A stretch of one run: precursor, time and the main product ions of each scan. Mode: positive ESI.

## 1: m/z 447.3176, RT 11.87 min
mz	rel_int
81.0678	10.3
93.0694	13.5
95.0837	28.7
136.1203	10.4
149.0966	100.0
150.1009	26.4
152.0340	16.6
153.0392	10.7
165.0926	17.1
191.1779	11.7
218.0828	10.9
246.1137	14.3
387.2894	66.1
388.2930	14.3

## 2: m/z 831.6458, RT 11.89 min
mz	rel_int
107.0848	2.2
184.0747	2.4
387.2894	5.2
403.2810	4.1
405.2910	2.0
407.3112	25.5
408.3169	4.7
444.2814	3.1
447.3090	100.0
448.3111	25.8
449.3115	5.3
573.4785	3.0
573.5136	4.5
574.4888	2.1

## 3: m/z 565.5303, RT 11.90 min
mz	rel_int
121.0988	23.5
135.1149	30.0
139.1107	13.4
149.1312	36.8
153.1262	19.1
163.1463	16.0
177.1643	17.0
191.1798	17.8
195.1733	13.2
247.2412	76.0
248.2434	16.7
265.2531	100.0
266.2568	20.8
529.4987	15.4

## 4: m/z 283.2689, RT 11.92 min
mz	rel_int
91.0549	26.0
93.0686	100.0
95.0855	61.3
97.0629	51.3
97.0987	31.2
107.0835	86.8
109.0986	47.1
111.0797	34.9
121.1001	83.3
125.0939	36.2
135.1155	90.3
149.1330	94.2
163.1500	33.0
177.1649	35.0

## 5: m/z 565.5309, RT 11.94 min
mz	rel_int
95.0841	24.0
109.1007	20.1
111.1158	15.3
121.0995	33.0
123.1157	15.5
135.1156	49.1
149.1319	32.5
153.1263	18.3
163.1479	23.9
177.1629	17.5
191.1789	15.3
247.2419	63.3
265.2519	100.0
266.2557	15.9

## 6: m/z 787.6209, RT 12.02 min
mz	rel_int
184.0710	18.1
355.2666	2.1
360.3291	2.5
403.2841	2.3
405.2279	3.4
405.2968	100.0
406.1830	2.0
406.3027	27.4
407.3062	5.8
408.3104	2.2

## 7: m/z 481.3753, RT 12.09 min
mz	rel_int
117.9737	38.9
154.9946	47.2
165.0197	40.7
169.0111	81.9
177.0123	38.9
194.0163	51.9
205.0383	38.9
209.0046	39.3
224.9165	47.2
247.9101	38.9
258.9258	41.7
300.9447	48.6
312.9205	47.2
312.9495	100.0

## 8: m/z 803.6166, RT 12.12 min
mz	rel_int
125.0174	1.9
184.0723	8.3
237.1170	1.5
361.2726	3.5
405.2204	2.3
405.2967	100.0
406.3004	23.4
407.3042	6.2
421.2930	93.4
422.2943	24.9
423.2676	2.1
423.3036	3.4
453.1274	1.8
521.1894	2.1

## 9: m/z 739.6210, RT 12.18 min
mz	rel_int
136.1283	2.5
184.0662	3.6
197.1908	2.8
259.0851	3.3
306.2776	29.2
307.2791	6.8
337.2776	6.4
338.2794	2.6
341.1864	3.9
381.2952	100.0
382.3020	27.3
383.2986	2.9
660.2803	2.4

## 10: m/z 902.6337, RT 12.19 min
mz	rel_int
149.1346	5.5
201.1593	5.9
231.1719	3.6
236.0945	10.2
243.2119	3.5
302.1315	3.6
339.2665	13.5
355.2604	4.3
357.2800	16.9
492.3089	100.0
493.3163	38.2
494.3087	3.5
543.1882	13.1
867.6069	4.1

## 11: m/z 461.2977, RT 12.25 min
mz	rel_int
119.0881	5.8
135.1110	3.5
137.0953	4.8
137.1338	3.3
149.0968	5.3
164.0806	6.5
165.0909	100.0
166.0946	16.1
187.1112	3.4
191.1073	5.8
201.1227	4.6
203.1052	3.3
205.1235	8.5
401.2642	5.1

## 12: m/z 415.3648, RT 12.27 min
mz	rel_int
119.0825	5.0
151.0747	100.0
152.0759	6.1
159.1136	4.6
161.1329	13.0
163.1078	3.6
165.0881	5.1
177.0909	6.0
191.1054	35.7
192.1084	5.4
213.1650	3.2
255.2078	7.9
256.2205	3.4
273.2240	11.4

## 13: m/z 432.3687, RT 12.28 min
mz	rel_int
121.0606	4.2
150.0673	15.9
151.0749	100.0
152.0789	12.9
164.0765	3.6
175.0697	5.4
177.0861	5.2
191.1053	30.2
192.1069	5.3
205.1206	3.8
324.7990	3.6
414.3499	33.0
415.3536	6.8
416.3575	3.8

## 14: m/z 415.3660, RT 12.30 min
mz	rel_int
95.0834	2.3
123.0792	4.6
135.0807	1.7
151.0749	100.0
152.0786	11.2
161.1312	2.2
165.0882	3.5
176.0820	1.7
177.0903	10.3
191.1064	31.0
192.1087	3.4
205.1230	6.9
255.2131	1.6
273.2204	2.8

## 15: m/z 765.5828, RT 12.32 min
mz	rel_int
184.0759	6.2
215.1824	8.3
245.1532	6.4
261.1897	5.5
309.2564	14.1
337.2505	11.6
339.2699	7.5
355.2645	47.2
356.2682	11.1
357.2796	100.0
358.2813	21.8
373.2721	7.8
729.5488	11.7
730.5499	7.5

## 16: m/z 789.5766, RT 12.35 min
mz	rel_int
184.0722	15.9
189.0481	6.4
313.2771	6.7
395.2562	11.8
407.3123	61.4
408.3110	9.4
416.2829	6.5
771.5414	14.0
787.5440	100.0

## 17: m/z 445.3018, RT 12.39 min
mz	rel_int
91.0521	15.5
109.1030	17.1
121.1028	18.4
131.0895	19.4
135.1155	15.9
149.0945	25.7
159.1170	18.8
165.0904	35.9
285.2639	19.8
303.2682	29.9
385.2717	100.0

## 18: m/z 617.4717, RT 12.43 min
mz	rel_int
269.9387	12.3
282.2809	10.7
331.9577	11.7
351.9695	14.6
391.9738	13.3
393.9673	20.6
413.9792	21.1
415.9770	14.1
455.9890	34.9
475.9949	31.2
477.9937	38.6
540.0090	100.0
558.0115	70.2
615.4622	20.2

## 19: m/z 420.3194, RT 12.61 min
mz	rel_int
95.0868	4.4
108.0410	5.2
110.0564	6.0
136.0386	100.0
137.0430	13.9
138.0512	2.7
154.0522	8.5
220.0965	3.5
248.1293	3.8
253.1096	2.5
262.1515	3.3
290.1698	2.7
318.2039	2.4
402.3046	16.1

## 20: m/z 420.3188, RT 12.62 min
mz	rel_int
108.0431	17.9
109.1011	4.5
110.0584	4.4
136.0381	100.0
137.0429	4.8
138.0551	2.3
154.0473	14.6
164.0332	4.5
192.0645	2.2
206.0826	2.5
234.1128	3.8
376.3219	4.1
402.2974	12.2
403.3012	4.5

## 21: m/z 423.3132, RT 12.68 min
mz	rel_int
108.0432	16.6
110.0586	13.5
136.0081	10.0
136.0387	100.0
137.0430	17.8
154.0500	7.8
155.0517	6.1
234.1174	5.0
248.1127	7.4
377.3229	6.2
402.2968	7.9
403.3014	11.3
420.3133	16.9
421.3121	36.4

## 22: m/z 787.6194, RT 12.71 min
mz	rel_int
125.0204	2.2
184.0740	50.1
185.0743	6.3
313.2738	3.9
323.2981	2.0
357.2875	2.3
385.1992	2.2
405.2261	5.4
405.2988	100.0
406.3009	30.3
407.3152	2.7
524.4986	4.1
525.4888	2.6
672.4916	2.5

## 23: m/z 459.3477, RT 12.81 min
mz	rel_int
144.0816	19.1
171.0127	7.2
223.0872	9.1
224.0946	100.0
225.0961	35.0
226.1069	5.3
235.0921	7.3
237.1026	10.2
238.1050	4.7
361.2197	5.1
384.2582	5.5
431.3542	5.5

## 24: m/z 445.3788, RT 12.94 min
mz	rel_int
119.0854	6.9
137.0937	6.0
149.0917	7.7
163.1178	7.2
164.0827	18.7
165.0903	100.0
166.0961	11.4
177.0910	10.4
189.0920	11.7
191.1077	13.3
203.1079	15.1
203.1398	6.4
205.1235	29.5
428.3646	28.9

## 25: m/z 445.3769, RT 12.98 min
mz	rel_int
149.0936	6.8
163.1103	4.8
164.0815	25.3
165.0903	100.0
166.0945	12.6
177.0911	10.9
189.0895	4.3
190.0966	3.4
191.1074	8.2
203.1082	7.9
205.1219	18.4
231.1389	3.9
428.3661	28.4
429.3666	10.1

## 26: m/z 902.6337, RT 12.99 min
mz	rel_int
339.2652	12.3
340.2731	2.9
357.2780	7.6
358.2799	2.3
382.1988	2.5
492.3108	100.0
493.3140	31.7
494.3228	5.3
510.3207	5.7
511.3292	2.2
848.5726	2.5
866.5900	3.0
867.5859	2.3
884.5834	2.6

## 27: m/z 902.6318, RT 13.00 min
mz	rel_int
236.0926	2.5
321.2598	4.2
339.2690	14.9
340.2728	5.4
357.2786	8.1
492.3109	100.0
493.3146	30.1
494.3189	5.1
510.3199	4.8
511.3215	2.6
848.5757	2.4
866.5906	2.6
884.5986	2.1
885.5956	2.0

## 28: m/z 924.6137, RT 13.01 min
mz	rel_int
532.3019	100.0
533.3212	28.8
922.0102	81.9
923.0041	68.4

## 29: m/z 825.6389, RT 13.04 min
mz	rel_int
134.0925	3.3
145.1000	4.6
171.1212	3.2
253.1952	3.5
255.2061	4.5
287.2034	4.0
289.2111	5.9
357.2810	21.3
358.2888	4.0
397.3103	100.0
398.3138	25.1
399.3139	6.1
753.5941	4.4
771.5868	3.7

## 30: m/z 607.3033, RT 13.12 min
mz	rel_int
95.0717	17.1
117.0711	17.9
123.0400	22.7
149.1294	19.9
184.8881	19.2
260.2150	17.7
387.3194	16.6
460.2222	16.9
478.2391	17.1
547.2704	100.0
548.2693	28.7
575.2752	26.6

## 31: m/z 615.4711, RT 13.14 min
mz	rel_int
199.0214	10.2
317.2108	31.9
319.2246	17.6
329.2408	95.4
335.1776	15.3
335.2191	100.0
336.2253	19.9
337.2343	41.0
338.2183	10.6
339.2576	16.8
361.2289	10.5
595.4187	13.5
596.4362	14.3
613.4468	35.2

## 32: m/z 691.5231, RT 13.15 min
mz	rel_int
341.2399	22.8
349.1900	14.4
353.2293	41.9
354.2242	14.5
355.2669	17.9
356.2611	18.3
359.2487	15.3
360.2625	12.3
395.2556	18.6
409.2578	100.0
410.2666	16.1
555.4778	11.8
688.5100	11.9
689.4890	43.6

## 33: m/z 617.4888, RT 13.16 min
mz	rel_int
289.9360	9.9
291.9351	10.0
331.9536	19.9
335.2221	36.8
337.2379	27.7
393.9724	23.5
413.9723	17.5
455.9915	18.9
475.9950	11.3
477.9921	22.0
540.0087	73.2
558.0209	21.9
615.3906	11.4
615.4581	100.0

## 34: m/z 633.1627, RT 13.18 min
mz	rel_int
223.0635	97.0
225.0426	73.2
226.0454	77.6
227.0384	88.1
245.0397	63.4
281.0463	63.4
283.0594	79.9
285.0092	83.6
287.0100	89.5
299.0635	100.0
300.0603	73.9
357.0667	93.3
359.0793	66.4
361.0226	75.4

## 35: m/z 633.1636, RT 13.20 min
mz	rel_int
223.0640	81.8
224.0631	69.7
225.0415	61.1
285.0086	31.0
286.0134	31.5
287.0071	39.6
288.0102	34.8
299.0625	55.3
300.0616	33.3
301.0601	82.8
355.0717	37.1
356.0715	41.6
357.0676	100.0
358.0700	36.2

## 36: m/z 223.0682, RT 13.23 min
mz	rel_int
132.9626	14.8
164.9481	12.2
169.0330	27.2
171.0146	16.5
178.9682	9.8
191.0015	77.2
192.0037	14.2
192.9937	8.3
196.9743	19.3
207.0305	46.8
209.0116	100.0
210.0092	19.2
211.0110	10.0
214.9886	8.2

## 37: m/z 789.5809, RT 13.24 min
mz	rel_int
79.0470	6.8
184.0712	61.3
185.0712	7.7
313.2845	9.7
357.2812	11.4
358.2856	15.5
359.2825	19.6
362.3011	11.2
397.2715	60.2
398.2743	15.1
415.2840	100.0
416.2829	18.9
417.2875	9.7
433.2999	19.3

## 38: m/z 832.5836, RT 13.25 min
mz	rel_int
184.0707	5.2
262.2513	16.5
280.2631	24.8
313.2734	100.0
314.2759	30.4
357.2799	3.6
360.2286	21.6
404.3177	6.9
422.3260	27.4
434.2633	9.3
654.4851	11.0
655.4921	6.6
672.4987	23.7
673.4931	13.1

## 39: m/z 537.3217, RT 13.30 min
mz	rel_int
144.0835	45.1
256.2651	100.0
281.2959	48.5
282.2822	47.4
284.2970	56.0
339.2538	40.6

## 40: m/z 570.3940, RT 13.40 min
mz	rel_int
182.0495	100.0
183.0598	9.1
194.0492	20.0
196.0655	34.4
250.1118	40.7
283.2634	6.2
284.2974	15.5
311.2973	15.1
312.3282	10.4
502.3257	19.7
503.3357	7.7
514.3223	32.3
515.3209	9.8
568.5751	15.2

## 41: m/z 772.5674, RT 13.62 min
mz	rel_int
121.0770	3.4
142.0855	7.6
184.0736	7.1
184.8886	3.3
185.0866	3.7
304.2611	4.1
313.2725	18.9
314.2734	3.2
339.2826	3.1
362.3057	100.0
362.3882	3.5
363.3075	19.8
364.3098	4.6
380.3203	9.4

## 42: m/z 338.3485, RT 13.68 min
mz	rel_int
93.0690	54.3
95.0830	62.8
97.0637	77.1
97.1003	69.7
100.0748	65.9
107.0847	74.4
109.0999	54.0
111.0802	63.3
111.1174	43.2
114.0902	80.2
121.0999	83.5
135.1156	100.0
149.1322	56.6
296.3307	42.2

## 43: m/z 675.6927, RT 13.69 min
mz	rel_int
97.0999	6.7
135.1161	6.1
149.1315	5.1
153.1246	5.6
163.1459	6.4
184.0733	86.9
184.1718	4.9
185.0730	4.3
191.1770	5.1
303.3039	14.9
321.3137	37.1
322.3191	4.7
338.3405	100.0
339.3461	18.2

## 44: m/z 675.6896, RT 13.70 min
mz	rel_int
97.1005	8.2
121.1003	6.3
135.1155	11.5
149.1308	6.6
163.1462	12.7
184.0731	93.0
185.0730	7.5
198.1841	6.2
282.2774	6.3
303.3052	13.4
321.3134	30.8
322.3164	8.2
338.3413	100.0
339.3439	19.5

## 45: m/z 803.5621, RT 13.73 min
mz	rel_int
86.0965	1.6
121.1040	1.0
146.9774	1.0
184.0730	100.0
185.0717	2.6
189.0209	3.0
217.1186	1.2
285.1481	1.1
301.1395	12.7
413.1870	2.0
413.2661	92.4
414.2697	23.0
415.2610	2.2
454.2902	1.1

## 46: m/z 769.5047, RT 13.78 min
mz	rel_int
142.0945	14.7
184.0500	11.1
184.0746	73.2
215.0383	12.7
243.0891	11.4
307.2130	13.8
313.2708	27.5
362.3059	100.0
467.2296	15.8
490.1678	11.8
491.2769	30.3
492.2665	25.2
519.2973	17.1
766.5766	12.1

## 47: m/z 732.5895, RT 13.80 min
mz	rel_int
158.0803	16.7
184.0722	53.0
201.1643	5.7
211.1478	8.2
215.1794	8.9
227.1747	5.2
229.1950	7.5
252.1628	7.3
304.1967	7.3
321.2589	11.9
339.2683	32.9
340.2677	15.1
414.2995	100.0
415.3031	35.5

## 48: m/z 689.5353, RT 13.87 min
mz	rel_int
95.0882	60.8
112.9723	68.4
157.1200	67.7
184.0635	100.0
189.1271	64.6
333.1765	67.7
575.4989	60.0
577.4791	65.4
622.0436	62.3

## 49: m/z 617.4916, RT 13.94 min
mz	rel_int
289.9135	14.1
293.1684	10.0
335.2185	47.1
337.2437	15.3
339.2478	45.9
351.9676	11.9
354.9502	10.9
393.9726	32.7
415.9657	12.0
476.0024	22.1
477.9907	31.9
539.9602	13.7
540.0109	100.0
558.0262	35.3

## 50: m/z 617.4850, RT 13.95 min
mz	rel_int
331.9608	9.3
335.2181	32.2
337.2271	9.4
339.2476	44.8
393.9743	19.1
413.9829	18.3
415.9725	8.2
455.9915	11.3
457.9873	8.9
475.9897	21.8
477.9911	18.6
540.0054	48.9
558.0192	18.1
617.4776	100.0

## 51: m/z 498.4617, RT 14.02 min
mz	rel_int
83.0586	1.9
114.0913	1.9
170.9817	2.0
183.0322	2.0
196.2052	21.9
197.2035	3.9
208.2055	100.0
209.2092	13.9
226.2167	8.8

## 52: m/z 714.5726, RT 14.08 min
mz	rel_int
184.0735	11.9
245.2265	4.5
250.2522	13.1
262.2523	100.0
263.2574	14.4
272.2546	7.5
280.2652	5.2
414.2989	6.1
435.2684	6.8
516.4739	12.8
517.4915	7.2
534.4891	13.9
599.5135	4.5
600.5138	10.8

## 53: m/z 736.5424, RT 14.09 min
mz	rel_int
97.1025	23.5
134.9777	47.3
184.0674	51.6
223.0912	27.8
282.2745	100.0
300.2906	58.2
301.2950	36.4
306.2887	30.1
554.5157	100.0
555.5242	51.9
572.5090	40.4
621.4819	23.8
622.4852	23.8
733.4821	57.0

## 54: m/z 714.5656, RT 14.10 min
mz	rel_int
233.2269	5.0
245.2263	3.6
250.2527	12.5
262.2527	100.0
263.2542	18.5
264.2672	2.3
272.2583	5.6
280.2630	13.6
504.4779	2.2
516.4760	11.8
517.4846	4.7
518.4916	4.0
534.4884	8.1
535.4916	3.4

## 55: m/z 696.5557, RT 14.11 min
mz	rel_int
109.1004	4.9
135.1140	5.3
184.0749	6.6
250.2495	8.3
262.2538	100.0
263.2543	17.2
280.2593	9.9
516.4965	7.5
518.4954	7.3
525.5168	5.0
552.5387	8.9
573.4962	11.0
622.0194	11.4
694.5203	5.3

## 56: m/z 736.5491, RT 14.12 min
mz	rel_int
184.0730	100.0
264.2706	38.0
282.2798	44.3
300.2961	38.7
320.2644	46.3
342.2818	51.0
482.3010	53.0
554.5198	52.2
555.5187	58.1
556.4697	36.8
574.4828	44.3
622.4858	47.8
733.4045	48.2
734.4719	40.7

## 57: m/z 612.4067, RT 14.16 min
mz	rel_int
167.0507	7.2
182.0489	100.0
194.0489	20.9
196.0639	30.4
239.0972	9.7
250.1106	25.7
251.1026	5.9
285.0116	6.0
299.0602	6.7
355.0723	12.5
544.3313	28.1
545.3316	7.4
556.3326	29.0
557.3363	6.8

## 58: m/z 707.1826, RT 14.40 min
mz	rel_int
134.9772	18.4
184.0740	100.0
223.0652	39.6
225.0385	18.9
287.0064	17.2
299.0636	30.3
300.0584	18.6
301.0665	28.1
355.0743	19.3
356.0688	37.4
357.0699	34.8
358.0648	20.0
361.0199	23.2
595.4702	23.0

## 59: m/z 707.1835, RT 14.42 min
mz	rel_int
184.0744	35.7
223.0633	62.4
225.0542	34.9
285.0084	40.7
287.0053	42.5
299.0647	69.0
300.0627	34.4
301.0593	46.3
355.0708	74.1
356.0728	79.3
357.0688	100.0
358.0698	50.5
359.0284	41.6
361.0269	61.0

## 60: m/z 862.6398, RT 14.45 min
mz	rel_int
252.2693	9.0
264.2685	100.0
265.2719	20.0
282.2786	13.1
283.2796	3.1
490.5007	2.4
502.4977	8.8
503.5005	3.4
504.5138	2.5
520.5070	30.3
521.5107	13.2
522.5190	2.8
844.6136	4.5
845.6221	2.4

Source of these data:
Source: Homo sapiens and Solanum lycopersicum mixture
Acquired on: maXis
Material: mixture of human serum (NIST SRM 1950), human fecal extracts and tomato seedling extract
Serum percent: 75
Extract: 70/30 methanol/water, SPE Oasis HLB
Dataset: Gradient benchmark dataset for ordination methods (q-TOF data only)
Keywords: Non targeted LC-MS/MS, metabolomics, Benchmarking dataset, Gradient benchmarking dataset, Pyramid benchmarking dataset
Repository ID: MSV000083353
